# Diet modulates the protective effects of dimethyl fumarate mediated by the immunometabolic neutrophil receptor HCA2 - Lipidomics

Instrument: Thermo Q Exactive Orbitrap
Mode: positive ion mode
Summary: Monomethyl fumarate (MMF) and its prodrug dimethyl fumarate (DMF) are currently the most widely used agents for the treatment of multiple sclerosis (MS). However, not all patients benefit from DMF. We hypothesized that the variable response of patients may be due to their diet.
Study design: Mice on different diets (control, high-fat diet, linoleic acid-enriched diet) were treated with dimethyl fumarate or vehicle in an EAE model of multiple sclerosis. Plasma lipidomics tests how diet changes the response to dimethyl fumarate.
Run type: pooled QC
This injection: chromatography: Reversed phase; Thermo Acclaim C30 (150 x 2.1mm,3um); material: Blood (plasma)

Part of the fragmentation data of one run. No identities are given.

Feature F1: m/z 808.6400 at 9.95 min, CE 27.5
184.0740	100
86.0966	4

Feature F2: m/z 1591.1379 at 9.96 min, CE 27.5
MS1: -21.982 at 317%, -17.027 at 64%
1499.9564	10
806.5693	13
770.0098	9
747.4949	10
700.2092	8
624.5117	10
623.5053	30
374.2073	6
326.2025	8
311.2759	7
229.7698	7
184.0737	100
146.9814	27
128.3866	6

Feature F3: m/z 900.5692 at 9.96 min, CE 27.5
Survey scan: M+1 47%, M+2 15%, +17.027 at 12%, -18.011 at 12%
852.0355	8
832.5774	28
773.5063	32
649.5186	100
633.4414	8
627.5314	15
321.9192	10
252.9775	8
184.0744	10
156.0432	6
146.9822	75
91.9530	27
91.9479	9
86.0969	32

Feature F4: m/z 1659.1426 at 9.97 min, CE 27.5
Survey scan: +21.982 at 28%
1064.1564	12
948.3964	11
768.5681	11
379.6640	9
317.9080	9
300.3675	9
232.6094	8
231.9600	7
228.8946	7
184.0739	100
153.2725	7
146.9821	8
136.7120	6
125.4630	5

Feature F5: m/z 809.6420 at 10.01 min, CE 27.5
185.0775	13
184.0740	100

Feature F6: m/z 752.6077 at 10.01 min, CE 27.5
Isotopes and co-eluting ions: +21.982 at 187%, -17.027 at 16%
184.0740	100

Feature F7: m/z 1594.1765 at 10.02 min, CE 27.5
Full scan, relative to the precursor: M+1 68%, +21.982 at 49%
1246.9962	4
836.7904	4
747.5102	5
623.4990	6
184.0739	100

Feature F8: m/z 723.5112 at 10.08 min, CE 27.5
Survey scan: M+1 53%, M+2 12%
663.4562	6
607.3931	34
551.3304	74
495.2676	100
439.2047	16
55.0291	6

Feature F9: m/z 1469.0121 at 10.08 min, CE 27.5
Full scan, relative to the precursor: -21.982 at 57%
1437.7185	9
1437.3506	7
806.5704	29
790.5529	7
747.4976	33
623.5028	100
601.5212	24
555.9389	7
369.1210	7
315.8370	5
186.8417	6
184.0742	17
157.8372	6
146.9820	60

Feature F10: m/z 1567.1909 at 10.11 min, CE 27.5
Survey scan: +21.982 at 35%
612.5071	5
611.5009	6
185.0776	6
184.0739	100
146.9823	6

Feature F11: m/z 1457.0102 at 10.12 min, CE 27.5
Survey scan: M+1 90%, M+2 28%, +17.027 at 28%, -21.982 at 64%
1006.9744	6
925.1864	8
794.5704	36
735.4962	39
611.5028	88
589.5186	18
391.3421	5
371.0899	5
184.0742	100
146.9822	69

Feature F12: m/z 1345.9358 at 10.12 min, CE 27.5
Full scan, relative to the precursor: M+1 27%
665.4637	26
664.4576	24
663.4573	17
610.4016	19
609.3985	61
608.3948	82
607.3913	32
553.3378	54
552.3348	100
551.3304	56
497.2737	47
496.2716	81
495.2659	40
171.8785	14

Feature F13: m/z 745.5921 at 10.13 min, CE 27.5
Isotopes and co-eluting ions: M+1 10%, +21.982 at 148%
685.4377	7
186.0782	6
185.0775	18
184.0740	100
91.9526	6

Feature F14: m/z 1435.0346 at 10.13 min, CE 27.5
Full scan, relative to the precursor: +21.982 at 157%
493.7900	4
185.0773	7
184.0740	100

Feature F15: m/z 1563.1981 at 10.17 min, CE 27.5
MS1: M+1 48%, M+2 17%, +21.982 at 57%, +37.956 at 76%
731.4970	5
185.0774	5
184.0739	100
146.9822	6

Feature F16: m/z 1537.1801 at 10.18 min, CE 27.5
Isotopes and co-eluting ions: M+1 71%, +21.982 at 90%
185.0780	4
184.0740	100

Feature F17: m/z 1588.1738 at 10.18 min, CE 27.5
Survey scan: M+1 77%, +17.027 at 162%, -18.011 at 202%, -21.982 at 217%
816.5872	4
757.5154	12
747.5048	4
735.4985	6
731.5026	10
633.5221	4
623.5003	11
611.5092	5
607.5087	4
198.0894	5
184.0739	100
146.9821	16

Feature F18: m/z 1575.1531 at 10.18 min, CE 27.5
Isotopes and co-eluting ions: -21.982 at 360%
1503.6968	12
807.5753	22
806.5751	25
790.5759	23
748.5014	15
747.4991	32
732.5041	44
731.5010	55
624.5001	48
623.5034	78
608.5100	19
607.5078	52
184.0740	100
146.9821	69

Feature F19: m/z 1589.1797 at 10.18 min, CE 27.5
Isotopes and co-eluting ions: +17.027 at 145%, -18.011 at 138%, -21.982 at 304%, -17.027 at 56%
806.5758	6
758.5225	6
757.5175	8
747.5010	6
735.5003	5
732.5087	5
731.5022	6
633.5226	6
623.5020	15
612.5088	5
611.5066	8
185.0771	7
184.0739	100
146.9823	16

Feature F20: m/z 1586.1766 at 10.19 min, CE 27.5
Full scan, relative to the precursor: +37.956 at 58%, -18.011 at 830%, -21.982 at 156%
807.5687	6
806.5673	6
794.5810	5
757.5227	6
748.5069	5
747.4970	7
649.5203	6
624.5067	11
623.5035	23
611.5076	12
198.0900	9
185.0772	9
184.0739	100
146.9822	23

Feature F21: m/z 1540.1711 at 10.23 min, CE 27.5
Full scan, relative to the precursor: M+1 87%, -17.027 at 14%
184.0739	100

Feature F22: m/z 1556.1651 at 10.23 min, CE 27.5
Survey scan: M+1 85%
184.0739	100

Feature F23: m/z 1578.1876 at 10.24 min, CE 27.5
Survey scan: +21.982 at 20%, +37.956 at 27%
623.5024	4
185.0774	5
184.0739	100

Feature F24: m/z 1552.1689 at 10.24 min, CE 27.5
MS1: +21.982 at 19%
184.0739	100

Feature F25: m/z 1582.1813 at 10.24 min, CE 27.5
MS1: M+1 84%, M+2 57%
623.5004	4
184.0739	100

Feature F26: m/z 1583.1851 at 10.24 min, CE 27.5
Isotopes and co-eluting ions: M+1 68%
623.5035	7
185.0774	6
184.0739	100
146.9820	5

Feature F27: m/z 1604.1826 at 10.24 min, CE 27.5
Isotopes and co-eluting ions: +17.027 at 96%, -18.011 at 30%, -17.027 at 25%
806.5715	7
773.5005	4
747.4954	7
649.5208	9
624.5051	8
623.5029	21
198.0892	4
184.0740	100
146.9823	12

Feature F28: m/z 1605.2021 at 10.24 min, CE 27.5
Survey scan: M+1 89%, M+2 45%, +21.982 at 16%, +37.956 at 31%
747.5039	5
650.5212	4
649.5241	5
624.5070	8
623.5052	13
185.0771	5
184.0739	100
146.9822	11

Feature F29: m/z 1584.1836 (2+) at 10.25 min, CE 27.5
816.5920	13
811.6112	12
807.5732	34
806.5687	77
794.5737	17
757.5209	11
748.4985	19
747.4935	58
735.5042	14
732.5097	11
731.4991	15
624.5068	31
623.5045	100
611.5104	17

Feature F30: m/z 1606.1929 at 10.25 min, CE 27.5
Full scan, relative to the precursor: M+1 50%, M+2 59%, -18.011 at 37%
623.5068	4
185.0773	5
184.0739	100
146.9819	5

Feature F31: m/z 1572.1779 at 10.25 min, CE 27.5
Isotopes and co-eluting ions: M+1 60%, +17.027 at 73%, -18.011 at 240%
747.4963	4
624.5091	4
623.5035	12
186.0778	7
185.0777	14
184.0739	100
146.9818	6

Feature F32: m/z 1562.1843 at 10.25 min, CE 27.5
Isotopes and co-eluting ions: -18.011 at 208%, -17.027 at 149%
185.0769	5
184.0739	100

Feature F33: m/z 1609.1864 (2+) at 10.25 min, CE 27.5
832.5863	25
816.5906	20
807.5667	37
806.5754	70
773.5135	20
757.5195	29
748.5015	29
747.4948	63
731.5020	19
673.5156	33
649.5192	52
633.5255	17
624.5090	31
623.5018	100

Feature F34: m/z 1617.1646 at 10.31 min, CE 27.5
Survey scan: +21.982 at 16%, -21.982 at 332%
807.5797	7
806.5688	10
773.5093	7
748.4991	9
747.5008	11
674.5251	11
673.5183	14
650.5221	13
649.5202	22
624.5087	21
623.5000	30
198.0899	8
184.0739	100
146.9824	27

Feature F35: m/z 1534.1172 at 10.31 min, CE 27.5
185.0776	5
184.0738	100
125.0006	4

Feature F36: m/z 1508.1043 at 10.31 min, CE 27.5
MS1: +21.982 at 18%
184.0739	100

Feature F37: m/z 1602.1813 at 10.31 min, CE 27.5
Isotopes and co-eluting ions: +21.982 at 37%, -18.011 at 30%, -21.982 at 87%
184.0739	100

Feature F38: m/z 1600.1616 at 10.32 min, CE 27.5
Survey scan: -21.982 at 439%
949.3925	10
787.6873	12
728.5450	10
674.5212	13
673.5255	33
623.5057	33
313.5339	10
266.1593	10
220.4162	8
205.9107	7
185.0039	7
184.0741	100
149.2979	7
146.9822	16

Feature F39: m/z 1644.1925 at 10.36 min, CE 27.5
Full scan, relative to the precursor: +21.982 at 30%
184.0740	100

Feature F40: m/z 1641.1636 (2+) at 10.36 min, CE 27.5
857.5905	36
856.5848	51
807.5767	25
806.5704	31
798.5140	31
797.5108	59
756.5521	7
748.5017	16
747.4970	29
674.5220	50
673.5190	100
651.5375	8
624.5065	24
623.5031	51

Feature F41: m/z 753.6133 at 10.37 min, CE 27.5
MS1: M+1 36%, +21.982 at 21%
694.5181	5
570.5241	19
184.0740	100
146.9822	5
86.0967	9

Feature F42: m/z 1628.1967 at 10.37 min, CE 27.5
856.5863	4
797.5116	6
673.5171	14
184.0740	100
146.9820	6

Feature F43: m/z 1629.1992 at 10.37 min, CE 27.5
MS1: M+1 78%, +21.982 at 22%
797.5115	7
674.5211	7
673.5205	16
198.0892	4
185.0782	5
184.0740	100
146.9823	9

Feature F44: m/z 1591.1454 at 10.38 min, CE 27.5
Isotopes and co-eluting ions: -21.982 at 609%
857.5840	19
856.5853	25
798.5148	19
797.5105	38
756.5563	28
697.4833	31
674.5208	59
673.5180	100
623.5048	20
574.4902	21
573.4872	46
551.5040	27
184.0740	45
146.9822	94

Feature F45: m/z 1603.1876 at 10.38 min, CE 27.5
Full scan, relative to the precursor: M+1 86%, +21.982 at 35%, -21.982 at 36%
673.5206	6
185.0769	5
184.0739	100
146.9820	5

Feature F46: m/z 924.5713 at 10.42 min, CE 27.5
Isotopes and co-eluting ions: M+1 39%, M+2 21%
856.5855	15
797.5092	38
779.3162	5
673.5187	100
652.8287	5
651.5342	18
539.4454	5
454.0050	5
314.0974	4
154.0115	5
146.9824	43
91.9516	18
89.0604	5
86.0968	28

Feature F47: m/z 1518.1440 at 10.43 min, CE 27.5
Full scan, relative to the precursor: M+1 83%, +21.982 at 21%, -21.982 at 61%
184.0740	100
146.9822	6

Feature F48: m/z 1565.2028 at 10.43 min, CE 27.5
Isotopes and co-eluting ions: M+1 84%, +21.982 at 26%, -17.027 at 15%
184.0739	100
146.9817	4

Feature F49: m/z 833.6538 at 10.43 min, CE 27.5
650.5236	5
184.0739	100
146.9823	5
86.0967	7

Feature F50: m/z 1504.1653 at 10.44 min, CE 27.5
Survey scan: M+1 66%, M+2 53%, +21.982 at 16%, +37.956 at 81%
184.0739	100

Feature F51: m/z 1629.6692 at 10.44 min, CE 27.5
856.5763	4
797.5163	5
794.5906	4
674.5226	15
673.5212	17
649.5184	4
507.9539	4
507.8817	5
198.0888	6
184.0739	100
146.9823	17
124.9999	4

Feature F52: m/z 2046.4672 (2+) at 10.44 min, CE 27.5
1758.6792	15
858.5955	15
857.5918	33
856.5829	65
832.5844	15
798.5165	27
797.5105	56
782.5697	24
756.5579	16
723.5016	17
674.5224	27
673.5204	100
649.5190	15
623.5057	21

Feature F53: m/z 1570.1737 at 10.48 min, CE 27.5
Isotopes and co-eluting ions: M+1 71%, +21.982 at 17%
184.0740	100

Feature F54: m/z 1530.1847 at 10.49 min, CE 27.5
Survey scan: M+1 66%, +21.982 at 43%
782.5668	6
723.4965	6
600.5084	4
599.5033	10
184.0739	100
146.9821	17

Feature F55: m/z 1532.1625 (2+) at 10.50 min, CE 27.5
1532.1525	11
783.5732	44
782.5691	100
772.5970	19
771.6150	10
761.5889	23
760.5850	63
724.5043	23
723.4953	70
600.5012	26
599.5035	78
577.5169	27
504.3477	27
478.3336	15

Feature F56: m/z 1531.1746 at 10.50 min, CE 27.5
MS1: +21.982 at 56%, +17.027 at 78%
723.4990	4
599.5040	6
185.0775	4
184.0739	100
146.9822	10

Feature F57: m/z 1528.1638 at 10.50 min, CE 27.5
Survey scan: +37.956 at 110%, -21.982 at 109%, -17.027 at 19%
184.0739	100
146.9823	5

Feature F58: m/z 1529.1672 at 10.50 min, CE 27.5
782.5679	8
723.4932	8
599.5018	13
577.5203	5
185.0777	6
184.0740	100
146.9824	16
125.0002	4

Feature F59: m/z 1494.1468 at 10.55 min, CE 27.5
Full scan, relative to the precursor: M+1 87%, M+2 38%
184.0740	100

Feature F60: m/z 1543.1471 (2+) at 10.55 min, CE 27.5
1543.1489	6
783.5726	73
782.5693	100
724.4996	47
723.4960	72
600.5062	43
599.5030	81
578.5243	13
577.5204	24

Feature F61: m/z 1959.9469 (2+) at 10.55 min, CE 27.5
3405.7903	8
857.5843	7
856.5950	25
797.5140	20
783.5699	32
782.5707	100
724.4952	13
723.4963	55
673.5195	21
600.5101	14
599.5035	55
578.5329	7
577.5231	17
487.0387	7

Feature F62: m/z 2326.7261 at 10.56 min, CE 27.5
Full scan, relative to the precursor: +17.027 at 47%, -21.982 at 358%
985.0676	9
906.9520	8
783.5750	17
782.5653	48
724.4957	11
723.5018	25
600.5087	13
599.5045	33
577.5230	13
546.0957	7
493.5257	7
294.2105	7
198.0878	9
184.0739	100

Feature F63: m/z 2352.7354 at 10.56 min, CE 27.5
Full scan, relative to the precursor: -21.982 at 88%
1924.2039	24
1562.1666	22
1279.6980	20
996.3943	22
782.5693	61
724.5023	39
723.4986	66
673.5054	19
600.5109	22
599.5085	65
577.5262	21
467.2540	18
198.0898	20
184.0737	100

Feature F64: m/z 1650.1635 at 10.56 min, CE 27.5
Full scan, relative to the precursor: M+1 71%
184.0740	100

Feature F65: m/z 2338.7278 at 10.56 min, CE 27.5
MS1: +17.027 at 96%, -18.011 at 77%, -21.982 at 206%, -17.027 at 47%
1958.3083	15
1636.9579	18
783.5605	15
782.5773	33
761.5947	15
724.5021	17
723.4974	44
599.5046	47
577.5244	19
554.6678	13
442.6327	10
223.2398	9
198.0891	17
184.0741	100

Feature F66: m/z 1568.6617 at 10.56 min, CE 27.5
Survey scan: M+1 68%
808.5955	5
782.5707	13
749.5166	6
723.4958	13
625.5163	10
603.5373	5
599.5014	17
577.5204	7
198.0892	4
184.0739	100
146.9822	20

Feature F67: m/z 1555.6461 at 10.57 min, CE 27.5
1142.6377	5
1016.3949	5
943.4269	4
782.5701	18
762.7026	5
723.4942	11
625.5168	5
600.5042	5
599.5049	17
577.5246	8
185.0769	6
184.0739	100
146.9819	15
124.9995	5

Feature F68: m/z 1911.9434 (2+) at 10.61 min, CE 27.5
1543.1467	7
1542.1400	9
1521.1672	5
1520.1730	9
783.5720	31
782.5696	100
774.6025	5
761.5890	11
760.5895	40
724.4998	14
723.4962	50
600.5070	13
599.5032	48
577.5191	14

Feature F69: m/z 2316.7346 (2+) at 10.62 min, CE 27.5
1543.1427	6
1542.1627	8
809.5857	9
808.5846	16
784.5779	9
783.5726	44
782.5696	100
749.5137	10
724.4994	21
723.4957	50
625.5188	11
600.5076	18
599.5027	43
577.5200	14

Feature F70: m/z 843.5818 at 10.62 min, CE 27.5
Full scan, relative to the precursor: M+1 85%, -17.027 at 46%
329.6676	32
268.0016	31
216.7782	27
91.9502	100
73.0788	24

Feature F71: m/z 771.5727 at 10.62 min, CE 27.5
185.0775	13
184.0740	100

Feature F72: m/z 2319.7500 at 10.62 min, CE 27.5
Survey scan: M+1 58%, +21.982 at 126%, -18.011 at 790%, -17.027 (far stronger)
784.5746	5
783.5732	8
782.5710	14
760.5911	6
724.5026	8
723.4996	10
600.5082	8
599.5060	13
198.0888	7
185.0771	6
184.0740	100

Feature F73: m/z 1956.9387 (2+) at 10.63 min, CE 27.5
3267.1658	12
2765.1174	12
1593.1355	10
1542.1169	15
1167.7045	9
783.5786	25
782.5710	100
724.5005	14
723.4941	42
600.5039	15
599.5029	56
577.5235	12
347.0264	7

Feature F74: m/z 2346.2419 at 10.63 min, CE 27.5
1763.7441	11
783.5688	15
782.5735	12
749.2323	9
742.8185	9
723.4997	11
599.5009	11
577.5248	9
414.0908	8
391.1389	9
216.0007	6
198.0905	8
184.0741	100

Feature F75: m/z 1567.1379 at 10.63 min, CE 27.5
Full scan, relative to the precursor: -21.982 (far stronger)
1529.0271	18
276.2307	12
273.4875	11
240.9770	13
184.0739	100
173.3201	8
156.5032	8
129.8820	7
127.9894	7
124.3089	7
121.0177	6
120.6666	6
118.5199	8
118.0782	6

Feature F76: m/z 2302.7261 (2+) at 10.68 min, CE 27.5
1543.1569	6
1542.1498	10
783.5727	22
782.5696	100
774.6030	5
724.4990	10
723.4960	53
600.5059	9
599.5029	47
577.5212	13

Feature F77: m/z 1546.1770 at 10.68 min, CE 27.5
184.0740	100

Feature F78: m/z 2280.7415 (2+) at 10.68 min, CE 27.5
1521.1654	14
1520.1696	25
774.6028	4
761.5897	21
760.5870	100

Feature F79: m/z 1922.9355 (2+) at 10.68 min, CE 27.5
1543.1685	5
1542.1436	9
783.5726	30
782.5696	100
724.5002	16
723.4958	55
600.5062	14
599.5029	58
577.5212	16

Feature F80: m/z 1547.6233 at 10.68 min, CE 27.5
185.0774	7
184.0740	100

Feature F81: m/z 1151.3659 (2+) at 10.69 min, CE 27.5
1598.9307	11
1521.8014	10
782.5696	26
724.4976	10
723.4965	21
600.5084	8
599.5056	20
593.5540	7
577.5214	11
507.9845	11
507.9136	9
495.2998	7
293.5956	7
184.0741	100

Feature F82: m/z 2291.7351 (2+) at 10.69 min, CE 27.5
3782.3425	5
2345.0232	5
1543.1423	7
1542.1631	14
783.5715	31
782.5697	100
774.6031	8
761.5988	8
760.5900	39
724.5079	16
723.4969	47
600.5062	7
599.5020	34
577.5245	9

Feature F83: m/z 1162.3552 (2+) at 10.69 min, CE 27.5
783.5725	26
782.5693	94
724.4996	19
723.4961	83
600.5065	28
599.5032	100
578.5237	11
577.5219	36
467.2532	5
198.0897	4

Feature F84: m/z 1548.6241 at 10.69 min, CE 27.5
185.0775	12
184.0740	100

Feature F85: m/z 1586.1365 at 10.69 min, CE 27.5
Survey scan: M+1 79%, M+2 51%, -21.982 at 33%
184.0739	100
124.9998	5

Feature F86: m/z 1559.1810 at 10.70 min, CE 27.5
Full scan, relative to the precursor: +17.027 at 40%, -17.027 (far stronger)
599.5019	5
185.0770	6
184.0739	100
146.9816	7

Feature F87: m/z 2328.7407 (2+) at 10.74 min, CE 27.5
1542.1497	6
832.5941	11
808.5822	27
783.5721	28
782.5695	100
749.5132	13
724.5012	13
723.4944	51
649.5240	9
625.5229	11
600.5107	10
599.5031	45
578.5268	6
577.5195	13

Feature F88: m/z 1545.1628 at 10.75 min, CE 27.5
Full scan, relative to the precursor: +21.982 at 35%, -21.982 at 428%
600.5024	6
599.4994	5
185.0772	4
184.0740	100
146.9823	8

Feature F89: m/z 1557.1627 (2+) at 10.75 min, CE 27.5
1557.1665	20
810.6074	21
783.5729	53
782.5685	95
774.5181	18
761.5968	27
760.5939	36
724.5047	28
723.4957	53
649.5222	30
625.5252	20
600.5093	39
599.5038	100
504.3478	28

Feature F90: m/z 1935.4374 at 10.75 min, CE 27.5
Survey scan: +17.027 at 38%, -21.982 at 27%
1040.3975	31
905.2477	34
782.5635	46
723.4951	48
599.5061	74
311.0369	24
296.3858	26
259.8047	24
208.1937	22
184.0736	100
157.0322	19
146.9815	48
139.0833	18

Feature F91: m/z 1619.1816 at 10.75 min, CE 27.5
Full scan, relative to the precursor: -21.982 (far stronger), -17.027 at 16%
833.6016	8
832.5833	13
808.5806	9
774.5282	8
773.5125	17
749.5100	9
650.5231	28
649.5189	43
626.5214	10
625.5196	21
603.5369	5
198.0892	6
184.0739	100
146.9823	36
